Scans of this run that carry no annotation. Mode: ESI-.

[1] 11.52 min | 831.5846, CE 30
# Mass;I
771.564;27
770.561;4
589.346;3
580.340;3
509.333;4
507.323;3
506.318;4
285.270;5
284.270;4
284.257;10
283.254;50
282.253;88
281.248;49
281.238;22
280.236;100
279.234;72
278.220;27
277.217;24
269.219;3
236.106;5
188.168;3
168.043;6
141.975;3
120.120;3
102.956;4

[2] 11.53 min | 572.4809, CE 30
# Mass;I
533.725;100
429.930;88
404.952;87
152.045;83

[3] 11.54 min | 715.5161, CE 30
# Mass;I
715.507;5
453.282;3
452.278;4
280.236;83
279.233;100
256.236;26
255.233;37
196.037;3
140.012;6

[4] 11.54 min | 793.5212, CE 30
# Mass;I
743.563;2
733.579;100
732.576;6
728.221;3
725.533;11
513.126;3
465.317;6
464.313;4
446.306;3
407.276;3
397.707;2
346.381;2
339.657;3
329.247;3
324.964;3
280.236;22
279.233;39
278.220;51
277.217;60
256.236;3
255.232;8
207.019;3
169.046;10
168.043;31
160.931;3
78.959;9

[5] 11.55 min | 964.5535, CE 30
# Mass;I
952.470;8
918.222;8
909.267;7
651.617;7
584.148;7
457.422;8
419.037;8
344.077;7
333.241;9
138.844;7
116.109;7
112.985;100
111.881;8
105.847;7

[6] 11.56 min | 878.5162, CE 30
# Mass;I
742.539;40
480.310;6
478.293;2
283.264;31
281.248;48
279.233;100
112.985;4

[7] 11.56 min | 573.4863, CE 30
# Mass;I
280.136;21
152.867;22
148.883;19
148.874;19
148.854;18
148.845;43
148.834;100
148.825;46
148.815;44
130.049;24
100.078;21
77.108;20

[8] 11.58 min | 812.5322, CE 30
# Mass;I
744.545;20
482.315;4
481.312;3
480.308;4
309.280;3
285.271;12
284.267;26
283.266;23
282.252;30
281.250;15
281.238;22
280.236;96
279.233;100
196.038;2
140.011;4

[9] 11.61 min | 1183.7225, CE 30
# Mass;I
837.767;5
480.462;5
433.236;21
431.221;13
415.226;18
413.211;7
334.934;4
279.233;65
277.217;22
248.070;5
225.052;5
152.996;100
78.959;8

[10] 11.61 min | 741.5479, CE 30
# Mass;I
479.298;3
284.268;10
283.264;13
282.252;41
281.248;57
280.236;77
279.233;100
278.220;27
277.217;35
196.038;4
140.012;6

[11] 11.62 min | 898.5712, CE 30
# Mass;I
636.329;11
566.203;9
379.370;10
282.789;11
231.943;11
125.926;11
112.985;100
112.907;10

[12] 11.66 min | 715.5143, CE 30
# Mass;I
715.512;2
476.932;2
453.281;4
452.278;3
280.236;90
279.233;100
256.236;24
255.233;33
196.037;3
140.011;6

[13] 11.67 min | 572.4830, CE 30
# Mass;I
476.273;72
453.722;79
440.538;100
283.920;84
194.897;82
118.144;72
110.886;73

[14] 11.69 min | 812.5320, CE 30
# Mass;I
744.545;19
482.317;3
481.313;3
480.308;3
477.282;2
285.270;9
284.267;30
283.265;28
282.252;15
281.250;9
281.239;26
280.236;90
279.233;100
277.217;2
196.037;3
140.011;3

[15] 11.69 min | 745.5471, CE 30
# Mass;I
745.549;7
685.530;3
482.316;3
481.313;2
286.273;6
285.270;18
284.268;33
283.264;17
282.253;10
282.241;14
281.238;58
280.236;100
279.233;66
196.038;2
140.012;6

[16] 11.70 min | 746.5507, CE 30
# Mass;I
686.533;11
649.304;9
424.306;8
406.394;9
396.838;9
295.983;8
285.271;23
284.269;38
283.264;13
282.239;43
281.238;95
280.236;100
279.233;56
218.207;7
168.062;7
126.168;8

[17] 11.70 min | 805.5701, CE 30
# Mass;I
745.580;84
742.533;5
636.426;5
596.364;5
480.309;8
292.720;6
283.264;19
282.253;71
281.250;95
280.236;52
279.233;98
257.239;14
256.236;73
255.233;100
212.088;6
168.043;43
157.949;5
140.001;6
93.869;5
90.949;5
78.959;8

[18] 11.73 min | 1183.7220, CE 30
# Mass;I
613.295;6
433.236;13
431.220;8
415.225;16
413.209;7
407.975;7
407.947;8
279.233;50
277.217;29
247.885;6
223.746;7
216.764;5
215.811;7
214.236;5
171.006;6
152.996;100
78.959;9

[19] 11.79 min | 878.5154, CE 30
# Mass;I
843.402;2
742.540;29
714.454;2
654.511;2
575.711;2
564.221;2
512.061;2
480.310;6
283.264;27
281.248;20
279.233;100
95.017;2

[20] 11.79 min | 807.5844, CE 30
# Mass;I
757.586;2
747.591;32
746.570;2
745.558;2
614.808;2
482.316;5
481.317;2
284.258;16
283.255;54
282.252;100
281.248;75
280.236;3
279.233;3
277.216;2
258.241;7
257.239;31
256.236;67
255.233;55
169.046;4
168.043;14
78.959;4

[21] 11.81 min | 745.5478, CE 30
# Mass;I
745.549;7
685.531;4
409.847;4
408.663;3
286.273;7
285.271;24
284.269;25
283.264;16
283.252;6
282.252;20
281.237;50
280.236;100
279.233;63
255.233;4
196.037;3
161.912;3
157.950;3
140.011;5

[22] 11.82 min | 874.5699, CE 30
# Mass;I
790.234;4
708.410;5
632.473;5
607.561;5
488.319;4
445.907;4
418.190;4
409.415;4
407.224;4
407.029;4
406.079;5
405.900;5
282.250;6
281.249;5
279.233;9
264.823;4
214.967;5
201.141;4
184.866;5
131.013;4
114.989;6
113.989;6
112.985;100

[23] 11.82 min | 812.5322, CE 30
# Mass;I
786.707;6
744.547;23
415.139;7
406.805;6
406.776;8
284.267;19
283.264;28
282.252;19
281.239;27
280.236;77
279.233;100
277.217;25
215.832;6
210.829;5
174.877;5
132.846;6
116.040;5

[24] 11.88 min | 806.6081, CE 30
# Mass;I
746.586;33
482.314;3
481.313;4
480.310;2
283.255;38
282.252;100
281.248;100
257.239;21
256.236;59
255.233;67
224.069;2
169.046;2
168.043;17

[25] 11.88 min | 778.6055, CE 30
# Mass;I
718.587;72
717.583;10
716.580;8
480.308;4
255.233;100
227.202;5
170.047;2
169.046;3
168.043;13
78.959;3

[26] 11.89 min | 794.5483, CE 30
# Mass;I
744.555;4
734.590;9
726.543;11
464.314;9
446.303;3
281.249;36
279.233;100
277.217;12
255.233;20
168.043;5
148.831;3

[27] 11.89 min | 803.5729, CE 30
# Mass;I
743.558;14
481.313;4
480.309;3
281.248;3
280.236;62
279.233;100
256.236;34
255.233;52
224.069;3
168.043;11

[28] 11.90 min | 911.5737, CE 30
# Mass;I
905.833;3
759.657;4
715.576;22
446.171;4
391.068;4
351.208;3
333.081;3
284.059;3
259.148;4
168.809;3
168.043;4
159.102;3
127.002;3
112.985;100

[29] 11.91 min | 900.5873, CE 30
# Mass;I
781.826;6
763.457;6
587.231;5
425.350;6
359.221;5
279.232;6
129.966;5
114.989;6
113.989;6
112.985;100

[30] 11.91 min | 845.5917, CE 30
# Mass;I
717.583;17
569.252;5
473.741;6
411.213;5
335.201;5
325.180;5
230.138;6
140.836;5
131.980;6
113.989;7
112.985;100
101.100;4
77.015;4

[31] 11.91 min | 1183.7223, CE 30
# Mass;I
1025.815;6
577.567;6
433.236;19
431.220;8
415.225;14
413.211;7
407.090;7
283.348;6
279.232;45
277.218;29
221.808;5
177.786;6
171.953;5
171.006;8
152.996;100
108.106;5

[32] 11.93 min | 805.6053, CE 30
# Mass;I
745.565;18
481.313;4
480.309;3
282.252;70
281.249;100
256.236;39
255.233;65
224.069;3
168.043;9

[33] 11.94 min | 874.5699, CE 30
# Mass;I
706.603;9
645.003;8
514.013;8
501.028;8
470.962;8
454.857;9
334.951;8
328.975;8
279.233;15
258.982;7
138.987;7
113.988;8
112.985;100
89.024;15
78.917;7

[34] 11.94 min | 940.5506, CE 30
# Mass;I
484.233;7
367.263;9
115.055;8
112.985;100

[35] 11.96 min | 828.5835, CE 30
# Mass;I
768.555;11
506.325;3
504.310;3
283.264;6
281.248;96
279.233;100
277.217;15
224.069;2
168.043;3

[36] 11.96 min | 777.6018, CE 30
# Mass;I
717.582;100
716.580;9
715.576;4
169.046;2
168.043;15
78.959;3

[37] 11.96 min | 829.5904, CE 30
# Mass;I
769.558;17
603.558;3
507.329;4
506.325;4
505.314;3
504.310;3
284.268;4
283.264;7
282.252;61
281.249;97
280.236;63
279.233;100
278.221;9
277.217;14
224.069;3
168.043;5
89.024;2

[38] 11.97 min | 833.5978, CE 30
# Mass;I
773.579;21
772.579;3
511.351;2
510.348;3
509.342;4
508.339;2
286.273;4
285.271;18
284.268;32
283.264;16
283.254;12
282.254;35
281.250;13
281.239;39
280.236;100
279.233;77
224.068;2
168.043;3
102.956;3

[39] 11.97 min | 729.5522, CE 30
# Mass;I
729.558;10
467.331;6
466.323;7
465.317;5
448.315;3
447.308;3
301.166;3
282.253;7
282.241;6
281.237;32
280.236;100
279.233;92
148.845;2
148.843;2
148.834;4
148.823;2
140.011;3

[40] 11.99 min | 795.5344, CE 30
# Mass;I
727.547;16
465.318;7
464.315;8
447.309;3
446.304;3
282.252;7
281.248;6
280.236;67
279.233;100
255.233;4
140.011;2

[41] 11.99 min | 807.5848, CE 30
# Mass;I
757.588;7
747.596;53
663.654;6
663.579;6
442.347;5
430.495;5
379.059;6
284.257;13
283.255;58
282.252;100
281.249;83
257.239;33
256.236;64
255.233;54
168.043;33
78.959;7
75.872;5

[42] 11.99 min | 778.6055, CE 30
# Mass;I
718.587;100
717.582;10
716.579;10
283.263;3
255.233;73
227.201;6
170.047;5
169.046;3
168.043;16
78.959;4

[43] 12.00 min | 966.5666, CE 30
# Mass;I
389.934;2
279.233;3
240.790;2
180.973;4
113.034;2
112.985;100

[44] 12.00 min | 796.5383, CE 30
# Mass;I
728.558;12
466.330;7
465.318;2
448.319;4
281.248;8
280.236;15
279.233;100
255.233;5

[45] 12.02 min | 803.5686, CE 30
# Mass;I
743.551;11
621.587;2
481.314;5
480.311;2
281.249;2
280.236;71
279.233;100
256.236;28
255.233;55
226.143;2
168.043;12

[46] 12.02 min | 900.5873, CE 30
# Mass;I
645.194;3
468.327;3
305.167;3
280.238;3
279.233;3
144.092;2
114.990;6
113.989;7
112.985;100

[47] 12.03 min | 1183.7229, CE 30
# Mass;I
990.506;10
810.157;9
803.065;10
778.712;9
592.161;11
415.225;13
279.233;67
277.217;21
272.197;8
180.128;8
152.996;100
78.959;22

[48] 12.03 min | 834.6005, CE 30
# Mass;I
774.583;21
509.343;9
286.273;13
285.271;25
284.268;37
283.265;19
282.254;16
282.239;11
281.239;75
280.236;100
279.233;71
271.890;7
239.119;7
81.925;6

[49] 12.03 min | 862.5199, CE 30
# Mass;I
726.542;29
514.314;3
494.118;3
464.314;9
348.887;3
304.158;3
281.248;4
279.233;100
257.884;3
220.023;3
152.053;3
148.852;3
148.843;6
148.833;13
148.823;7
148.813;5
133.012;3
75.877;2

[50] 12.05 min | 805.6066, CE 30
# Mass;I
745.572;18
481.313;3
480.310;3
282.252;70
281.248;100
256.236;38
255.233;62
253.217;2
224.069;3
168.043;10

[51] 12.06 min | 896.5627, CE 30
# Mass;I
640.086;10
547.001;12
492.775;9
259.759;10
229.233;10
112.985;100

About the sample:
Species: Helicoverpa armigera
Instrument: Thermo Fusion Tribrid Orbitrap
Sample: medium: artificial diet; treatment: artificial diet (control); material: whole larvae; time: early response (0.5-6 h); method: negative mode; chromatography: Reversed phase; ACQUITY UPLC HSS T3 (100 x 2.1mm,1.8um)
Title: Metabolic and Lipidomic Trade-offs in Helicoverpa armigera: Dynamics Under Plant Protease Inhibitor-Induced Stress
